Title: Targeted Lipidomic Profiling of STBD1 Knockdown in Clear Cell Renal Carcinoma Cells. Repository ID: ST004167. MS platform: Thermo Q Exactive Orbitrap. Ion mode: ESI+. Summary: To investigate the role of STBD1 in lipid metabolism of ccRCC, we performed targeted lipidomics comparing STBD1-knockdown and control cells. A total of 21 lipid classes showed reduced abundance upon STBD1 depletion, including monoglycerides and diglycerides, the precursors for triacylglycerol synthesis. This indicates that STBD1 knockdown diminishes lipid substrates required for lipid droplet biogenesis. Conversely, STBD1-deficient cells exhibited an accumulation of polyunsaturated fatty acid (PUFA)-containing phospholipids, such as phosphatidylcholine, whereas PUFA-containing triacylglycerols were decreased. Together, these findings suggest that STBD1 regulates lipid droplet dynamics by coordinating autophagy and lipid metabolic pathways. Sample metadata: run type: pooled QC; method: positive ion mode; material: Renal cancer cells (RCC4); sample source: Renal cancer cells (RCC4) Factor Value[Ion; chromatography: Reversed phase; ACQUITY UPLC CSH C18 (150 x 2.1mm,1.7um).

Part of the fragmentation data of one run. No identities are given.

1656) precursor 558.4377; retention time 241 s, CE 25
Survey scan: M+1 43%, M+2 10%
[256.2635,596]
[558.4373,999]

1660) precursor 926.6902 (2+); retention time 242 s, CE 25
[87.0446,315]
[97.4792,224]
[97.4852,205]
[99.0809,279]
[115.0757,446]
[117.0914,999]
[137.1063,144]
[157.1217,159]
[175.1329,363]
[233.1741,235]

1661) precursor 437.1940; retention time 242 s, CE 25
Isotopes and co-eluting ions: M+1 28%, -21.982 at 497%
[269.9926,54]
[437.1938,999]

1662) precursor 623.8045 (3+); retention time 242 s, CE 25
[79.3366,300]
[97.4805,677]
[99.0812,376]
[115.0759,388]
[117.0915,999]
[174.5946,327]
[175.1337,709]
[212.8972,326]
[767.8936,361]
[1383.4514,355]

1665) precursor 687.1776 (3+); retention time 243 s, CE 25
[91.3579,305]
[99.0804,341]
[115.0751,376]
[117.0913,851]
[124.1392,317]
[159.9262,314]
[175.1330,829]
[579.1168,999]
[658.3851,299]
[821.1940,322]

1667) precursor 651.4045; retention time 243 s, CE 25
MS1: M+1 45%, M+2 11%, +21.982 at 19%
[160.0427,725]
[176.0712,171]
[217.0645,999]
[217.2593,155]
[220.0422,295]
[335.1057,680]
[414.8481,167]
[474.3584,356]

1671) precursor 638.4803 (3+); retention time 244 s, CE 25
[94.7460,749]
[97.4790,888]
[97.4844,999]
[115.0763,837]
[157.1232,753]
[175.1339,896]
[295.6554,900]
[803.8397,845]
[1764.7682,993]

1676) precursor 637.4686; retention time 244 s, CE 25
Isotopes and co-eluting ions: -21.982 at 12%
[89.0601,999]
[101.9958,249]
[128.0531,210]
[133.0858,554]
[177.1121,414]
[436.9861,208]
[459.4412,192]
[579.1232,775]

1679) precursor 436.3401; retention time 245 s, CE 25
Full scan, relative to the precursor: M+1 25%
[80.8121,370]
[93.1659,347]
[95.2690,355]
[97.4786,820]
[97.4851,999]
[101.4759,359]
[116.7712,366]
[157.4859,359]
[169.8828,361]
[244.5042,424]

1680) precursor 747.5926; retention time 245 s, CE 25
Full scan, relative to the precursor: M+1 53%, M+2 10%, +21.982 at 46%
[83.0605,14]
[83.0662,55]
[186.9014,7]
[407.2951,14]
[481.3327,18]
[481.8173,6]
[488.8153,5]
[747.5925,999]

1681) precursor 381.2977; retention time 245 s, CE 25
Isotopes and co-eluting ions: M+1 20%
[77.2100,91]
[97.4781,173]
[97.4849,339]
[116.2768,93]
[135.3963,90]
[167.0556,95]
[168.6847,109]
[240.4367,107]
[244.8721,108]
[381.2985,999]

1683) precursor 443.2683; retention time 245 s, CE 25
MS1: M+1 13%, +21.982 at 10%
[123.1064,59]
[257.1917,75]
[323.2261,271]
[341.2361,999]
[359.2465,218]
[383.2835,87]
[397.2624,137]
[443.2698,103]

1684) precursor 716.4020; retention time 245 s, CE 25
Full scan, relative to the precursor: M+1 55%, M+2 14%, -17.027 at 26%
[119.0859,999]
[184.0732,77]
[212.9972,61]
[224.8704,66]
[352.6686,65]
[358.4330,59]
[643.4316,128]

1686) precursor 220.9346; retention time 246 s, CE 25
[90.9773,999]
[95.0861,61]
[121.1014,46]
[133.1013,48]
[203.1800,61]

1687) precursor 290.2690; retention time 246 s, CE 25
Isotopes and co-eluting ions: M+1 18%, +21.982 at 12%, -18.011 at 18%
[90.9771,70]
[242.2487,144]
[290.2682,999]

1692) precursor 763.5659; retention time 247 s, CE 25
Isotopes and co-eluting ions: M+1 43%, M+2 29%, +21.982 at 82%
[116.9662,208]
[173.8330,196]
[184.0734,273]
[482.5510,259]
[512.1154,224]
[763.5728,999]

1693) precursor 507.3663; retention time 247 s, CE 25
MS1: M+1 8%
[90.0481,50]
[195.1000,70]
[199.0302,58]
[286.3281,60]
[396.2246,71]
[507.3700,999]

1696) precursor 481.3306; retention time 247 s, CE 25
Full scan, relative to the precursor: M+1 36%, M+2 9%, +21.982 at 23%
[89.0605,55]
[107.9242,46]
[113.0278,46]
[160.8224,59]
[336.3764,52]
[481.3314,999]

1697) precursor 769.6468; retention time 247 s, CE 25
[329.2430,999]
[429.2769,306]
[463.3213,680]
[503.3170,176]

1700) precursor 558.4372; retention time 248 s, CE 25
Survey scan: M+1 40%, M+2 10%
[256.2636,555]
[558.4375,999]

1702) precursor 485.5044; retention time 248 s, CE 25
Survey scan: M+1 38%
[256.2636,999]
[485.5049,155]

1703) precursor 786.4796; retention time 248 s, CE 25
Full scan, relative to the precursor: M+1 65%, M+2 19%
[88.1128,999]
[184.0736,54]

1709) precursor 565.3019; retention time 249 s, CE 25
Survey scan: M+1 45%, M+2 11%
[83.0498,455]
[111.0444,478]
[114.0924,445]
[129.0546,999]
[237.0969,454]
[278.3389,374]
[303.1792,566]
[309.8687,368]

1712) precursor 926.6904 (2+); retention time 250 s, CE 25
[87.0447,340]
[99.0811,326]
[101.0967,183]
[108.0863,228]
[115.0758,531]
[117.0915,999]
[157.1227,243]
[175.1330,601]
[233.1739,350]
[291.2164,140]

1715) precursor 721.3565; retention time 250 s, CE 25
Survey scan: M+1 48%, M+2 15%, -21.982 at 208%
[117.0914,28]
[333.3759,20]
[361.4060,18]
[721.3568,999]

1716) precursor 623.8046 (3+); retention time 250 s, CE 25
[87.0448,316]
[97.4839,260]
[99.0810,169]
[108.0863,245]
[115.0759,394]
[117.0913,999]
[137.1071,132]
[157.1227,289]
[175.1330,743]
[233.1745,532]

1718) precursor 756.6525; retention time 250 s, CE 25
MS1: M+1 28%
[153.0078,664]
[184.0743,764]
[436.0272,704]
[436.5345,719]
[441.3396,999]

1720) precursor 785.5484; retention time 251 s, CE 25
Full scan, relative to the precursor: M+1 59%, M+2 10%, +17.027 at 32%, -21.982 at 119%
[88.1128,41]
[338.8751,38]
[579.1118,159]
[785.5502,999]

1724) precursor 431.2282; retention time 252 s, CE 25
[88.4282,339]
[96.1818,303]
[97.4784,483]
[97.4853,999]
[110.6157,289]
[129.0549,670]
[158.9642,390]
[162.4415,330]
[312.4810,309]
[370.7895,387]

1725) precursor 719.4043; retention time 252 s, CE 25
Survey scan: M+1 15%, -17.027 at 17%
[119.0858,999]
[120.0890,304]
[129.0543,95]
[229.9228,92]
[284.0654,141]
[307.1484,93]
[627.0102,115]
[691.6307,127]

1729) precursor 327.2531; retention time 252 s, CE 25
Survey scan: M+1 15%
[81.0706,779]
[85.0658,511]
[89.0602,526]
[95.0863,770]
[109.1016,551]
[127.1121,877]
[227.9723,573]
[254.8869,485]
[303.1799,827]
[327.2515,999]

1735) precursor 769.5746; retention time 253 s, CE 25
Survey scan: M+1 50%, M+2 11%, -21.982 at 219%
[96.0025,7]
[124.0682,7]
[266.9600,8]
[329.2419,50]
[429.2789,9]
[463.0855,7]
[463.3220,24]
[475.2503,8]
[503.3104,10]
[769.5750,999]

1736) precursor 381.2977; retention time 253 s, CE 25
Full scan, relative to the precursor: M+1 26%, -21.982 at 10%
[97.4828,107]
[101.2013,47]
[155.5144,52]
[185.2726,64]
[255.3978,54]
[381.2976,999]

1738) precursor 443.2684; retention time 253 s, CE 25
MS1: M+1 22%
[104.8948,58]
[323.2253,238]
[328.2276,61]
[341.2365,999]
[352.8295,58]
[359.2476,112]
[364.2522,96]
[397.2637,91]
[397.3124,55]
[443.2682,85]

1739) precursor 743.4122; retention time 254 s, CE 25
[81.9221,65]
[119.0860,999]
[157.0668,90]
[214.1225,75]
[441.3364,96]
[442.3432,156]
[685.8665,78]

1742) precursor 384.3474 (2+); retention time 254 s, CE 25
[88.2243,301]
[97.4804,366]
[264.1633,301]
[266.8910,369]
[316.8706,779]
[335.0568,265]
[338.3406,524]
[467.4935,272]
[579.1455,999]

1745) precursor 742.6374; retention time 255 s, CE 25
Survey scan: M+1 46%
[119.0855,999]
[258.0594,312]
[489.3727,325]
[515.5491,329]
[636.3973,307]

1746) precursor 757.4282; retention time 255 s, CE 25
[111.0908,897]
[134.8350,811]
[175.1374,999]
[179.9546,930]
[331.9781,800]
[507.4201,992]
[589.1768,983]

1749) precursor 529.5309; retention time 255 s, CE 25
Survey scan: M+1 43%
[83.2453,63]
[97.4821,249]
[184.0737,231]
[256.2636,928]
[284.2953,999]

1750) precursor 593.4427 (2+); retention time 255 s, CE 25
[77.6425,315]
[89.0604,946]
[97.4783,685]
[97.4845,999]
[108.9601,320]
[133.0861,799]
[233.8826,342]
[271.4177,377]
[364.6870,371]
[773.4733,413]

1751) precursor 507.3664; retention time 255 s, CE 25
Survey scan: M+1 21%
[83.9678,82]
[135.0541,99]
[276.8571,100]
[507.3676,999]

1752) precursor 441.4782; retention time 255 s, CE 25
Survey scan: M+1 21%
[212.2376,570]
[230.2476,467]
[256.2638,970]
[436.2303,155]
[441.4763,999]

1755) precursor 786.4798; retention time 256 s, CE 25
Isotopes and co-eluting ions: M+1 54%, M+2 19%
[88.1128,999]

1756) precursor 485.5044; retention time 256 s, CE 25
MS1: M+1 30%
[228.2322,83]
[256.2636,999]
[284.2956,86]
[485.5056,161]

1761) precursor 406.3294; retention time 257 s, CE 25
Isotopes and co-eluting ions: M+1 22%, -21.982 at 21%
[94.9665,71]
[207.9525,72]
[262.0246,80]
[302.2615,63]
[360.3235,999]
[406.3287,939]

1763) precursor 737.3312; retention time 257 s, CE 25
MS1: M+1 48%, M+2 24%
[81.9258,52]
[167.8184,25]
[233.1587,28]
[342.8994,21]
[492.7136,25]
[737.3304,999]

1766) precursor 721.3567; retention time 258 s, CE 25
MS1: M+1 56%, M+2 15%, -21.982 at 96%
[117.0916,14]
[476.4760,10]
[508.7713,10]
[721.3568,999]

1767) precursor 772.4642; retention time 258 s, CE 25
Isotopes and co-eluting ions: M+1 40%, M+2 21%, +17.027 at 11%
[119.0861,999]
[184.0736,575]
[209.0973,277]
[388.8856,275]
[389.0515,249]
[396.8243,265]
[594.1059,273]
[612.8945,268]
[693.5983,252]

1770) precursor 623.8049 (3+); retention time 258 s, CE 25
[87.0449,382]
[97.4798,530]
[99.0809,259]
[101.0968,337]
[108.0860,389]
[115.0759,505]
[117.0915,886]
[137.1068,247]
[175.1334,999]
[233.1749,530]

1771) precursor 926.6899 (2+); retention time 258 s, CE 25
[87.0446,364]
[97.4826,171]
[99.0811,394]
[101.0968,152]
[108.0863,203]
[115.0759,534]
[117.0914,999]
[157.1227,232]
[175.1331,752]
[233.1741,406]

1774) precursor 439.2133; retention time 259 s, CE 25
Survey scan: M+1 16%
[88.1127,385]
[102.1284,999]
[237.1479,97]
[328.2501,117]

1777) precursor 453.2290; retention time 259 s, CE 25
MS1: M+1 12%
[99.8594,46]
[102.1283,999]

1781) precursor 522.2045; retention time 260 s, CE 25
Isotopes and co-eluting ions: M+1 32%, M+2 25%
[119.6483,333]
[182.9540,279]
[257.5862,271]
[289.3852,257]
[359.0276,999]

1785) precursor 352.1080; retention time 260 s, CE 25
[97.4850,125]
[102.1283,999]
[115.6410,86]
[249.7895,101]

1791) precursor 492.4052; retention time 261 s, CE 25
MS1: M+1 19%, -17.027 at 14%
[77.0901,231]
[102.1283,999]
[155.1579,229]
[470.8138,274]

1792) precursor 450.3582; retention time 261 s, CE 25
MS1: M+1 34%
[97.4813,999]
[111.0509,302]
[440.6378,348]

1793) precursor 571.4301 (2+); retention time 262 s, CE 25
[89.0605,999]
[97.4799,264]
[97.4854,186]
[133.0860,746]
[167.5891,186]
[177.1124,446]
[289.7361,206]
[419.2440,213]
[591.2108,191]
[637.7819,200]

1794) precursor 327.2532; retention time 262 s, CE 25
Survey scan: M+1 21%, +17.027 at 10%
[81.0706,519]
[89.0604,580]
[109.1015,447]
[127.1124,637]
[142.0044,353]
[147.9468,395]
[152.8219,343]
[217.1954,436]
[327.2523,999]

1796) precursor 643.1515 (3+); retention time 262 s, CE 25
[97.4828,700]
[115.0760,467]
[117.0915,999]
[157.1228,271]
[175.1331,746]
[233.1751,814]
[324.4271,284]
[349.5911,261]
[1444.8098,266]
[1921.4542,349]

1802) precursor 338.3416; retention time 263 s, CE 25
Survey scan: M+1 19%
[81.0706,199]
[83.0864,246]
[88.1127,977]
[95.0864,199]
[97.1017,343]
[111.0807,134]
[149.1324,138]
[303.3048,203]
[321.3156,248]
[338.3409,999]

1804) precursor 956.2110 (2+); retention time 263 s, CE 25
[87.0447,499]
[97.4813,422]
[99.0809,369]
[108.0860,389]
[115.0758,613]
[117.0916,999]
[157.1222,244]
[175.1332,727]
[233.1757,396]
[891.8085,228]

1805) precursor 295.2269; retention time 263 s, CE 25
[90.9872,333]
[119.0856,347]
[164.9203,454]
[266.8933,999]
[295.2242,589]

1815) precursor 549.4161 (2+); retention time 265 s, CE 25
[84.6946,305]
[89.0604,999]
[97.4803,450]
[97.4858,293]
[133.0860,606]
[177.1125,415]
[268.2131,268]
[298.4656,268]
[315.8049,344]
[413.1861,300]

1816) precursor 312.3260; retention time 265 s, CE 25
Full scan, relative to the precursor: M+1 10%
[186.9139,66]
[209.9327,65]
[244.8702,82]
[312.3260,999]

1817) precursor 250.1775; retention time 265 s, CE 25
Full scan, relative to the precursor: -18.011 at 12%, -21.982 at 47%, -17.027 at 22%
[82.9163,71]
[101.8914,72]
[159.9038,73]
[160.1609,80]
[241.9884,102]
[250.1785,999]

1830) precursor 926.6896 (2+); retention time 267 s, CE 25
[97.4855,317]
[108.0857,317]
[115.0757,626]
[117.0914,999]
[175.1328,526]
[180.9819,285]
[203.7168,311]
[233.1739,538]
[579.1397,845]
[1192.5524,337]

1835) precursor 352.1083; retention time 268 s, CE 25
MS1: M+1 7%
[102.1282,999]
[117.8350,72]
[121.9582,74]
[172.9490,73]

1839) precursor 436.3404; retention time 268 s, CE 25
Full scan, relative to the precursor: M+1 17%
[81.0197,867]
[120.9060,896]
[136.1332,973]
[246.8560,999]

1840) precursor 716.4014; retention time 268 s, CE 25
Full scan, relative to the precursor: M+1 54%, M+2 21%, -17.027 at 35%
[81.7291,116]
[97.4795,162]
[97.4848,166]
[119.0858,999]
[130.9175,116]
[490.3166,141]

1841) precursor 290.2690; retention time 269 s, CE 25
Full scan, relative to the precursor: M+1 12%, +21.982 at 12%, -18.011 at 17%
[90.9775,74]
[145.1381,63]
[242.2474,116]
[264.1696,60]
[290.2677,999]

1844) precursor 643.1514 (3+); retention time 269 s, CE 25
[87.0448,309]
[97.4831,215]
[108.0863,229]
[115.0758,319]
[117.0913,999]
[175.1328,733]
[233.1749,353]
[291.2165,217]
[425.3094,135]
[1877.7858,135]

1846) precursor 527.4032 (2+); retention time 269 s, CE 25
[89.0604,999]
[97.4797,492]
[97.4851,364]
[102.9334,347]
[133.0859,806]
[155.8570,315]
[171.6180,333]
[244.8674,430]
[867.1331,354]

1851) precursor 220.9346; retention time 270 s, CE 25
[90.9774,999]
[109.1012,118]
[203.1796,121]

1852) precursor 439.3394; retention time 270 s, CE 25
[88.1128,353]
[102.1283,999]
[248.8935,83]
[439.3399,463]

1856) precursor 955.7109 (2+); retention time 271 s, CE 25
[87.0447,329]
[99.0810,314]
[101.0967,220]
[108.0861,165]
[115.0757,469]
[117.0913,999]
[157.1227,291]
[175.1331,667]
[233.1741,388]
[291.2168,153]

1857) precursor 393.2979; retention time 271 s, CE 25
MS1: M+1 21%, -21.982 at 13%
[131.9017,108]
[134.8852,107]
[163.0348,110]
[393.2974,999]

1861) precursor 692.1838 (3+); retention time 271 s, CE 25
[97.4819,999]
[115.3795,536]
[117.0912,923]
[144.1424,495]
[152.3819,481]
[175.1330,712]
[177.5835,477]
[225.6917,539]
[845.8078,495]
[856.6526,576]

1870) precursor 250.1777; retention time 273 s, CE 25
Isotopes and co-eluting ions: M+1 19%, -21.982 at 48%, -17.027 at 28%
[164.9296,74]
[241.9871,114]
[250.1787,999]

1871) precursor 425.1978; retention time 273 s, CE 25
[88.1124,999]
[90.9775,900]
[102.1286,613]
[221.8779,517]

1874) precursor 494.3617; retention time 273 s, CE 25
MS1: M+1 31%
[161.8071,269]
[322.3464,999]
[340.3568,638]
[476.3527,320]
[494.3589,699]

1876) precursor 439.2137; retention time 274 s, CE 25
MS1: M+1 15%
[88.1128,325]
[102.1282,999]
[125.0611,56]
[137.9112,55]

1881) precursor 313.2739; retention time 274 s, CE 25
[85.1027,603]
[118.1281,523]
[240.2435,574]
[244.8699,778]
[313.2726,999]

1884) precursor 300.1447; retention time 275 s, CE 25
[97.4793,107]
[97.4852,102]
[214.3265,60]
[300.1444,999]

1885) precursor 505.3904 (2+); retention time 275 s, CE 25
[89.0603,999]
[97.4817,666]
[133.0857,494]
[178.6959,418]
[199.2295,454]
[392.6078,392]
[579.0906,677]
[579.1836,673]
[585.6854,416]
[770.3867,467]

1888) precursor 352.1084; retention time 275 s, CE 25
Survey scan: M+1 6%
[102.1283,999]

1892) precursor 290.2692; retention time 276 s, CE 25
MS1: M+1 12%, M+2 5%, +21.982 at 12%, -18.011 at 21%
[90.9774,50]
[97.1202,52]
[122.0815,69]
[242.2474,182]
[290.2683,999]

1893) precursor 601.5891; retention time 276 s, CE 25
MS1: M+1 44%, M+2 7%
[109.0569,78]
[129.8951,94]
[150.1753,108]
[256.2636,999]
[284.2956,637]
[420.3165,92]
[500.7982,91]
[575.7168,93]

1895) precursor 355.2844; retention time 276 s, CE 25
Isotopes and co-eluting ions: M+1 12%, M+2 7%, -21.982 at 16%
[77.9461,289]
[139.9515,254]
[173.7876,299]
[181.8772,295]
[220.8230,296]
[270.9546,284]
[282.0344,322]
[294.9854,294]
[355.2821,999]

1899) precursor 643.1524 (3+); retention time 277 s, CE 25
[87.0448,298]
[97.4832,213]
[99.0809,183]
[108.0864,560]
[115.0757,483]
[117.0912,999]
[175.1332,850]
[233.1742,564]
[242.5486,153]
[1214.2294,154]

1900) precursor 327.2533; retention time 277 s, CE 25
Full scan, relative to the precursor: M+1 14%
[83.0863,297]
[89.0603,593]
[109.1019,404]
[127.1115,328]
[327.2526,999]

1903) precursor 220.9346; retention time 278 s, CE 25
[90.9772,999]
[117.9610,105]
[149.9126,109]

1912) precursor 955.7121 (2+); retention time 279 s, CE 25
[87.0448,342]
[97.4808,181]
[99.0809,291]
[101.0967,192]
[115.0759,447]
[117.0914,999]
[157.1222,155]
[175.1327,410]
[176.1367,115]
[233.1749,359]

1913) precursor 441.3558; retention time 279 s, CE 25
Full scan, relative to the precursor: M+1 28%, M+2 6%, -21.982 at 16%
[79.0064,33]
[121.0374,35]
[371.7719,40]
[397.0934,31]
[404.1434,35]
[441.3557,999]

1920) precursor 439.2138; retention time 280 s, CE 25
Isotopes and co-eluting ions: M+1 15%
[88.1126,392]
[88.2881,56]
[97.4781,72]
[97.4836,108]
[102.1282,999]
[190.8922,51]
[238.6556,54]

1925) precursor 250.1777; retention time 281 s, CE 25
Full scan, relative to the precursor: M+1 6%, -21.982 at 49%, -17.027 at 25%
[93.9134,99]
[135.1378,98]
[138.0561,97]
[204.1062,87]
[232.1714,102]
[250.1786,999]

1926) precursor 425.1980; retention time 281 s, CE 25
[88.1127,999]
[90.9772,645]
[102.1284,359]
[220.9348,699]

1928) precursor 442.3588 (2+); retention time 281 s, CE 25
[81.4796,40]
[97.4847,62]
[110.6003,36]
[151.7133,41]
[156.0339,39]
[166.2028,58]
[221.1929,40]
[442.3589,999]

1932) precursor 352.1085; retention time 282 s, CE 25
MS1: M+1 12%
[102.1283,999]

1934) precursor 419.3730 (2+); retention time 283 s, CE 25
[75.0448,999]
[85.1019,732]
[97.4805,961]
[117.2414,417]
[131.0703,707]
[304.6838,470]
[350.8968,494]
[359.2704,409]

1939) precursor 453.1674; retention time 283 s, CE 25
[95.0335,46]
[102.1283,999]
[223.0521,139]
[241.0632,54]
[247.0776,42]
[316.8687,82]
[397.0634,88]
[417.1567,49]
[453.1712,73]
